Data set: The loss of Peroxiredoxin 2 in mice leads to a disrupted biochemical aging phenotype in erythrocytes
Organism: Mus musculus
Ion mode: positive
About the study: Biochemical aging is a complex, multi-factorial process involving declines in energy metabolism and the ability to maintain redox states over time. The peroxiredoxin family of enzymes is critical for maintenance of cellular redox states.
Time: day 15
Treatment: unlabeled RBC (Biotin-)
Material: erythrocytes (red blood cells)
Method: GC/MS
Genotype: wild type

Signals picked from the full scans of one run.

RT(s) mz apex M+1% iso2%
945 149.2 1.1e5 - -
945 204.7 9.6e4 - -
945 145.9 8.5e4 - -
945 55.1 7.3e4 - -
945 134.6 7.5e4 - -
945 284.1 6.7e4 - -
945 355.2 1.7e5 - -
945 192.1 1.2e5 - -
945 203.2 7.7e4 - -
945 179.1 7.6e4 - -
946 204.0 6.3e4 - -
946 160.7 6.3e4 - -
946 279.3 6.1e4 - -
946 327.2 1.7e5 - -
946 268.1 8.1e4 - -
946 415.1 1.5e5 - -
946 340.3 1.3e5 - -
946 133.6 7.2e4 - -
946 430.2 8.2e4 - -
947 249.0 1.0e5 - -
947 399.0 6.4e4 - -
947 76.4 6.0e4 - -
947 431.2 1.0e5 - -
947 339.6 7.3e4 - -
947 205.4 1.5e5 - -
947 119.1 8.4e4 - -
947 197.2 6.2e4 - -
947 416.1 6.0e4 - -
947 400.9 8.0e4 - -
948 220.6 9.0e4 - -
948 132.3 7.3e4 - -
948 357.2 6.9e4 - -
948 72.1 1.3e5 - -
948 430.3 8.7e4 - -
948 134.7 8.2e4 - -
948 328.2 6.2e4 - -
948 268.1 6.4e4 - -
948 66.2 6.1e4 - -
948 115.1 6.3e4 - -
949 253.0 7.1e4 - -
949 95.1 6.6e4 - -
950 163.3 6.3e4 - -
950 205.0 1.8e5 - -
950 428.8 7.9e4 - -
950 72.4 2.7e5 - -
951 205.9 1.5e5 - -
951 119.1 9.4e4 - -
951 311.2 1.7e5 - -
951 146.4 1.4e5 - -
951 189.1 6.2e4 - -
951 356.2 8.5e4 - -
951 117.1 7.9e4 - -
951 284.2 6.8e4 - -
952 131.4 6.7e4 - -
952 250.7 6.1e4 - -
952 311.4 2.5e5 - -
952 220.9 1.7e5 - -
952 340.1 8.7e4 - -
952 204.4 1.0e5 - -
952 222.3 6.8e4 - -
952 96.8 9.8e4 - -
952 210.1 6.6e4 - -
953 176.6 8.3e4 - -
953 81.0 6.6e4 - -
953 416.2 6.8e4 - -
953 95.3 6.4e4 - -
953 340.5 1.8e5 - -
953 326.1 9.0e4 - -
953 312.3 7.5e4 - -
953 204.1 6.6e4 - -
954 117.2 7.3e4 - -
954 339.3 8.3e4 - -
954 78.3 6.8e4 - -
954 134.5 6.4e4 - -
955 148.1 1.8e5 - -
955 251.1 8.1e4 28 -
955 177.0 1.1e5 - -
955 401.1 8.5e4 - -
955 72.1 8.4e4 - -
955 430.2 8.3e4 - -
955 179.1 6.3e4 - -
955 146.7 2.8e5 - -
955 135.1 1.1e5 - -
955 96.9 6.8e4 - -
956 149.2 8.7e4 - -
956 163.1 6.6e4 - -
956 165.1 6.1e4 - -
956 429.1 1.7e5 - -
956 115.1 7.5e4 - -
956 57.1 7.0e4 - -
957 328.1 6.4e4 - -
957 195.2 7.1e4 - -
957 340.4 9.2e4 - -
957 134.7 6.7e4 - -
958 204.7 9.0e4 - -
958 72.0 1.0e5 - -
958 399.0 6.8e4 - -
958 355.2 1.6e5 - -
958 190.6 1.3e5 - -
958 131.1 7.6e4 - -
